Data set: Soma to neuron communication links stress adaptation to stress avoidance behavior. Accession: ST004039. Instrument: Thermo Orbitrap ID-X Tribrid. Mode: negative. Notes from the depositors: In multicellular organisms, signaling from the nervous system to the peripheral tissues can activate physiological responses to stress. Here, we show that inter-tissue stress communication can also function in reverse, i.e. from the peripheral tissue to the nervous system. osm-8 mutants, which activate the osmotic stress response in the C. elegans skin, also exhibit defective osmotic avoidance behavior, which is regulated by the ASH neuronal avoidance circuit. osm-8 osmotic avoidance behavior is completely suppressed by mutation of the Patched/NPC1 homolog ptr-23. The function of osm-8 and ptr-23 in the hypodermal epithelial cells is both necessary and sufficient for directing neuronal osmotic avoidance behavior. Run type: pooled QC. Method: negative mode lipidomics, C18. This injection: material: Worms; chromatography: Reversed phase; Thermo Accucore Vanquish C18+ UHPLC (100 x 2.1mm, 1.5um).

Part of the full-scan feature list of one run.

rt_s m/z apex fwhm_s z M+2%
423 645.2951 8.1e4 17 - -
423 817.5011 8.0e4 6 - -
423 545.3327 6.6e4 55 - -
423 390.3124 5.4e4 47 - -
423 754.5021 4.5e4 14 - -
423 513.3064 4.5e4 15 - -
425 942.5461 3.4e5 21 1 -
425 760.5126 1.6e5 12 1 -
425 796.5128 1.6e5 9 1 -
425 258.1062 5.3e4 35 - -
425 922.5598 4.9e4 11 - -
425 416.2003 4.9e4 40 - -
425 415.1605 4.8e4 52 - -
425 836.4998 4.4e4 20 - -
425 549.3278 4.3e4 27 - -
426 483.3323 5.3e4 87 - -
428 395.1918 6.2e4 108 - -
429 415.3425 1.6e5 8 - -
429 756.5176 1.2e5 8 - -
429 778.5017 9.3e4 6 - -
429 379.2826 8.9e4 8 - -
429 323.2953 8.1e4 6 - -
429 491.2129 5.1e4 56 - -
429 742.5020 4.6e4 6 - -
431 930.5466 1.1e5 8 - -
432 618.4768 2.6e5 8 1 -
432 503.2133 1.1e5 27 - -
432 1050.5643 5.8e4 12 - -
432 561.3278 4.8e4 41 - -
432 409.3319 4.5e4 38 - -
434 507.3662 2.9e5 8 1 -
434 423.3841 2.3e5 8 1 -
434 429.2126 1.4e5 637 - -
434 517.2290 7.4e4 26 - -
434 332.1430 6.1e4 189 - -
434 507.2443 5.6e4 126 - -
434 465.3566 4.6e4 9 - -
434 549.2549 4.3e4 53 - -
435 693.4496 2.3e5 6 1 -
435 387.1657 1.6e5 646 - -
435 397.3319 1.2e5 12 - -
435 501.2338 8.3e4 53 - -
435 858.5854 7.9e4 9 - -
435 573.3277 5.0e4 193 - -
435 258.1426 4.7e4 17 - -
435 601.3230 4.4e4 26 - -
435 485.3115 4.3e4 40 - -
435 575.2706 4.3e4 41 - -
437 779.4858 1.7e5 8 1 -
437 368.3166 1.3e5 6 - -
437 298.2467 1.1e5 611 - -
437 383.1707 7.9e4 577 - -
437 469.3531 6.7e4 38 - -
437 357.2642 6.3e4 55 - -
437 300.1532 6.0e4 512 - -
437 443.3010 5.5e4 224 - -
437 862.5150 5.4e4 11 - -
437 497.3479 4.9e4 17 - -
437 381.3006 4.8e4 23 - -
437 446.2473 4.6e4 111 - -
437 513.3063 4.3e4 15 - -
438 968.5618 3.5e5 14 1 -
438 872.5436 1.3e5 14 1 -
438 321.1917 4.4e4 62 - -
438 425.3994 4.4e4 6 - -
440 786.5067 2.2e5 11 1 -
440 889.5337 9.5e4 14 1 -
440 589.2862 5.0e4 93 - -
441 855.5018 2.7e5 8 1 -
441 583.1890 6.7e4 11 - -
441 331.2125 5.0e4 56 - -
441 339.2173 4.4e4 87 - -
443 414.3585 1.2e5 6 - -
443 469.3167 4.3e4 20 - -
444 457.4258 1.9e5 8 - -
444 801.4701 8.3e4 6 - -
446 963.5198 1.2e5 6 - -
446 787.5320 1.2e5 9 - -
446 583.4577 5.9e4 6 - -
448 892.5308 1.7e5 9 1 -
448 758.5333 1.3e5 8 - -
448 760.5123 9.9e4 11 1 -
448 813.5033 6.0e4 6 - -
448 796.5124 5.1e4 18 - -
448 748.5126 5.0e4 6 - -
448 346.1585 4.7e4 131 - -
452 918.5465 1.7e5 12 1 -
452 491.2129 4.3e4 24 - -
454 720.4600 2.0e5 8 - -
454 839.5182 7.2e4 8 - -
454 337.2360 5.6e4 33 - -
454 944.5614 4.4e4 8 - -
454 435.1867 4.3e4 44 - -
455 601.5044 1.1e5 8 - -
455 349.1864 6.0e4 116 - -
455 289.9925 4.7e4 50 - -
455 389.1448 4.4e4 94 - -
457 757.4804 3.3e5 8 - -
457 812.5224 1.6e5 8 1 -
457 311.1499 9.8e4 640 - -
457 388.2054 5.7e4 97 - -
457 559.3484 5.1e4 151 - -
457 416.2367 4.5e4 41 - -
458 645.2952 8.9e4 6 - -
458 910.5802 8.5e4 9 - -
458 499.3272 6.0e4 23 - -
458 447.1868 5.6e4 189 - -
458 383.3163 4.8e4 67 - -
460 872.5435 1.6e5 8 1 -
460 535.3121 6.7e4 228 - -
460 461.3117 5.0e4 6 - -
460 289.9981 4.8e4 30 - -
460 460.2629 4.3e4 23 - -
460 557.2963 4.3e4 40 - -
461 968.5618 2.7e5 14 1 26
461 403.2697 7.6e4 280 - -
461 545.2601 7.2e4 123 - -
461 889.5337 6.7e4 11 - -
461 435.2596 6.5e4 102 - -
461 577.3228 6.1e4 30 - -
461 457.3167 6.0e4 44 - -
461 257.2120 5.1e4 61 - -
461 453.3582 5.0e4 81 - -
463 763.4545 1.1e5 8 - -
463 288.1168 4.6e4 35 - -
463 290.1325 4.4e4 116 - -
464 764.4864 1.3e5 6 - -
464 758.5333 1.1e5 8 - -
466 780.5177 9.1e4 9 - -
467 711.4473 2.0e5 9 1 -
469 790.5022 1.8e5 9 1 -
469 912.5745 8.6e4 8 - -
469 748.5124 6.0e4 9 - -
469 254.2205 5.5e4 79 - -
469 509.2600 4.9e4 49 - -
469 301.0928 4.8e4 12 - -
470 813.5474 2.2e5 12 1 -
470 707.4651 6.9e4 32 - -
473 455.3738 3.3e5 8 1 -
473 1026.5651 6.2e4 8 - -
473 521.2601 5.8e4 136 - -
473 549.2552 4.6e4 20 - -
475 719.4650 3.8e5 9 1 -
475 786.5281 3.7e5 9 1 -
475 850.5596 3.1e5 9 1 -
475 733.4810 1.4e5 9 - -
475 531.2808 9.9e4 221 - -
475 529.2652 6.8e4 134 - -
475 270.2518 5.7e4 52 - -
475 483.3687 5.4e4 67 - -
475 461.3116 4.8e4 17 - -
476 461.2388 2.1e5 468 - -
476 737.4630 1.1e5 8 - -
476 762.5067 9.1e4 12 1 -
476 865.5345 8.3e4 26 1 -
476 399.2749 7.7e4 117 - -
476 746.4761 6.1e4 8 - -
476 563.2706 5.6e4 70 - -
476 344.1792 4.8e4 17 - -
476 469.2440 4.4e4 26 - -
478 944.5618 3.3e5 17 1 21
478 812.5223 1.6e5 8 1 -
478 361.2228 1.4e5 123 - -
478 869.5170 1.3e5 6 - -
478 355.2486 8.0e4 68 - -
478 367.1758 6.3e4 49 - -
478 261.1705 6.2e4 158 - -
478 339.2537 5.7e4 117 - -
478 267.1600 5.2e4 68 - -
478 838.5152 4.9e4 15 - -
478 415.1606 4.6e4 32 - -
478 430.2161 4.4e4 21 - -
478 433.2803 4.4e4 15 - -
478 513.3066 4.4e4 27 - -
479 848.5437 1.7e5 15 1 -
479 489.2699 1.5e5 276 1 -
479 316.1481 7.2e4 210 - -
479 425.2176 4.9e4 12 - -
479 373.2593 4.7e4 18 - -
479 485.3480 4.6e4 15 - -
481 311.2590 8.3e4 433 - -
481 513.2702 5.6e4 105 - -
481 281.1757 4.7e4 52 - -
481 551.2705 4.4e4 26 - -
481 416.2004 4.3e4 46 - -
482 507.4779 1.2e5 20 - -
482 696.4600 1.1e5 9 - -
482 862.6142 9.9e4 11 - -
482 295.1186 6.8e4 178 - -
482 273.9785 5.8e4 163 - -
482 756.5174 5.7e4 15 - -
484 415.2333 2.2e5 480 1 -
484 503.2858 1.1e5 370 - -
484 862.6018 7.7e4 9 - -
484 547.3123 7.2e4 55 - -
484 434.2109 6.3e4 440 - -
484 397.2591 5.4e4 97 - -
484 563.3070 4.8e4 151 - -
486 774.5282 3.2e5 15 1 15
486 810.5279 1.1e5 11 - -
486 549.2915 7.0e4 131 - -
486 561.2914 7.0e4 183 - -
486 499.2544 6.9e4 104 - -
486 325.2746 6.3e4 433 - -
486 323.1498 5.7e4 245 - -
486 411.2383 5.6e4 84 - -
486 485.3115 5.0e4 20 - -
486 376.2054 4.5e4 20 - -
486 401.2904 4.5e4 15 - -
486 520.2842 4.3e4 11 - -
487 439.3789 3.2e5 9 1 -
487 906.5465 2.2e5 9 1 -
487 575.3435 7.0e4 85 - -
487 589.3228 6.4e4 139 - -
487 369.2279 5.7e4 227 - -
487 334.1587 5.7e4 239 - -
487 459.1867 4.5e4 154 - -
487 517.2285 4.3e4 70 - -
487 827.5179 4.3e4 12 - -
489 734.4755 2.3e5 9 1 -
489 491.2131 4.6e4 41 - -
489 427.3425 4.6e4 46 - -
489 409.3319 4.5e4 93 - -
490 397.3683 3.8e5 15 1 -
490 784.4914 2.8e5 9 1 -
490 393.2982 2.4e5 8 - -
490 416.0216 4.8e4 14 - -
490 253.1807 4.4e4 32 - -
492 763.5599 9.9e4 6 - -
492 684.4595 7.9e4 8 - -
492 836.5435 6.3e4 9 - -
492 894.5462 5.6e4 6 - -
493 577.2326 5.7e4 6 - -
493 429.3217 4.5e4 12 - -
495 777.4702 3.3e5 8 1 -
496 439.4152 3.1e5 9 1 -
496 932.5623 9.6e4 15 - -
496 895.5319 6.5e4 8 - -
496 853.5679 5.7e4 11 - -
496 301.0927 5.1e4 21 - -
496 766.5020 4.8e4 9 - -
496 808.5125 4.6e4 9 - -
496 780.5167 4.4e4 11 - -
496 433.1710 4.4e4 21 - -
498 821.5888 2.3e5 9 1 -
498 920.5621 1.6e5 14 1 -
498 722.4758 1.5e5 9 - -
498 758.4975 5.7e4 6 - -
499 769.5018 7.6e4 8 - -
499 710.4759 7.6e4 11 - -
499 882.5462 6.8e4 8 - -
499 337.2361 5.0e4 43 - -
501 759.5983 1.9e5 8 - -
501 778.5018 1.7e5 8 1 -
501 672.4606 5.7e4 6 - -
502 759.4975 5.8e4 8 - -
504 781.5015 8.6e4 8 - -
504 732.4823 6.0e4 9 - -
504 479.2496 5.1e4 43 - -
504 577.2864 4.9e4 37 - -
504 281.1030 4.4e4 91 - -
505 750.5072 3.7e5 9 1 -
505 707.4650 1.6e5 8 1 -
505 876.5750 1.3e5 9 1 -
505 314.0098 6.6e4 152 - -
505 891.5497 6.2e4 14 - -
505 792.5173 5.1e4 8 - -
505 782.3711 4.5e4 11 - -
507 577.2328 2.2e5 9 1 -
507 637.2538 1.6e5 8 1 -
507 875.5623 6.8e4 9 - -
508 970.5775 2.7e5 15 1 18
508 684.4602 2.4e5 9 1 -
508 289.9925 5.0e4 56 - -
508 297.0977 4.7e4 27 - -
508 405.2490 4.3e4 9 - -
510 762.5282 2.9e5 12 1 -
510 297.0470 7.6e4 8 - -
510 376.1690 5.9e4 192 - -
510 888.6321 4.8e4 9 - -
511 313.0783 3.0e5 11 - -
511 758.5330 1.3e5 11 1 -
511 874.5594 1.1e5 14 - -
511 314.0776 5.4e4 8 - -
511 401.2904 4.6e4 56 - -
513 795.5171 8.9e4 9 - -
513 337.3111 7.1e4 8 - -
514 883.5306 1.2e5 8 1 -
514 469.3895 7.6e4 11 - -
514 842.4949 7.0e4 6 - -
514 396.2176 5.6e4 6 - -
516 648.4453 7.9e4 6 - -
516 770.4970 7.3e4 8 - -
516 758.4995 4.9e4 9 - -
518 672.4600 1.4e5 11 1 -
518 882.5468 8.3e4 6 - -
518 416.0216 4.7e4 20 - -
519 796.5128 1.5e5 14 1 -
519 778.5017 7.3e4 11 - -
519 631.4361 6.9e4 6 - -
521 839.4399 1.2e5 12 1 -
521 716.4865 6.1e4 9 - -
521 280.2361 5.4e4 515 - -
522 721.4804 1.2e5 8 - -
522 757.5017 1.1e5 8 - -
522 367.3578 8.4e4 49 - -
522 393.2126 5.4e4 276 - -
524 710.4756 3.8e5 9 1 16
524 840.5655 3.3e5 21 1 -
524 491.2859 6.9e4 117 - -
524 301.2171 6.5e4 245 - -
524 591.3386 5.4e4 44 - -
524 258.1426 4.7e4 40 - -
524 302.1690 4.7e4 111 - -
525 479.2494 4.5e4 30 - -
525 513.3065 4.4e4 24 - -
527 457.2439 1.2e5 433 - -
527 479.3738 1.0e5 24 - -
527 946.5774 9.1e4 8 1 -
527 309.1706 7.8e4 684 - -
527 591.3020 6.7e4 224 - -
527 455.3010 4.5e4 55 - -
528 859.5330 8.5e4 6 - -
528 719.4863 7.7e4 12 - -
528 759.4966 6.8e4 15 - -
528 390.3122 5.1e4 107 - -
530 577.2326 3.1e5 11 1 -
530 637.2539 2.2e5 12 1 -
530 469.3167 5.5e4 38 - -
530 383.3163 4.7e4 30 - -
531 814.5379 2.5e5 9 1 -
531 836.5436 2.0e5 9 1 -
531 411.3111 6.8e4 140 - -
531 634.4446 4.4e4 6 - -
531 399.3112 4.3e4 47 - -
533 745.5019 1.1e5 9 - -
533 822.5280 1.0e5 9 - -
533 427.3061 9.3e4 250 - -
533 776.5217 8.8e4 14 1 -
533 853.5340 6.9e4 15 - -
533 411.3839 5.7e4 8 - -
533 587.3068 4.8e4 26 - -
533 699.4797 4.5e4 6 - -
533 339.2173 4.5e4 44 - -
534 747.5652 3.6e5 9 1 -
534 932.5621 2.6e5 20 1 23
534 469.3894 1.6e5 11 1 -
534 473.3844 1.4e5 9 1 -
534 271.2277 7.9e4 641 - -
534 573.2913 5.2e4 186 - -
534 471.3324 5.1e4 27 - -
534 453.3582 4.8e4 23 - -
534 405.2489 4.6e4 96 - -
536 760.5490 1.7e5 9 1 -
536 257.2395 5.1e4 87 - -
537 750.5281 2.4e5 8 1 -
537 726.5070 6.6e4 9 - -
539 722.4757 2.7e5 9 1 -
539 577.2863 4.6e4 50 - -
540 862.5591 5.4e4 8 - -
542 784.5128 1.1e5 11 1 -
542 709.4805 1.1e5 11 - -
542 779.4861 5.5e4 6 - -
542 671.4652 5.0e4 6 - -
543 808.5134 2.7e5 9 1 -
543 746.4969 1.5e5 14 1 -
543 359.2071 1.4e5 603 - -
543 804.5170 5.1e4 6 - -
543 868.5097 4.4e4 6 - -
545 660.4606 3.7e5 9 1 -
545 475.2181 1.0e5 344 - -
545 834.5279 4.5e4 9 - -
545 517.2289 4.3e4 24 - -
546 721.4806 2.5e5 8 - -
546 807.5172 2.2e5 8 - -
546 908.5619 1.3e5 12 1 -
546 764.5226 8.4e4 23 - -
546 920.5617 7.4e4 6 - -
546 507.2443 5.0e4 59 - -
546 337.2360 4.8e4 26 - -
546 371.1343 4.6e4 15 - -
546 415.1604 4.3e4 20 - -
548 432.9531 4.3e4 15 - -
550 408.3479 1.2e5 9 - -
550 509.2601 4.4e4 35 - -
551 790.5372 1.5e5 9 1 -
551 896.5620 1.1e5 9 1 -
551 346.1584 4.7e4 24 - -
551 563.3071 4.6e4 15 - -
551 309.1342 4.3e4 44 - -
553 742.5018 1.1e5 8 - -
553 457.2076 6.6e4 75 - -
553 258.1062 5.5e4 326 - -
553 563.2706 4.4e4 79 - -
554 965.5357 1.9e5 8 1 -
554 705.4730 1.2e5 9 - -
554 772.5140 1.1e5 15 - -
554 752.5221 9.0e4 9 - -
554 344.1791 4.8e4 24 - -
554 416.0216 4.4e4 17 - -
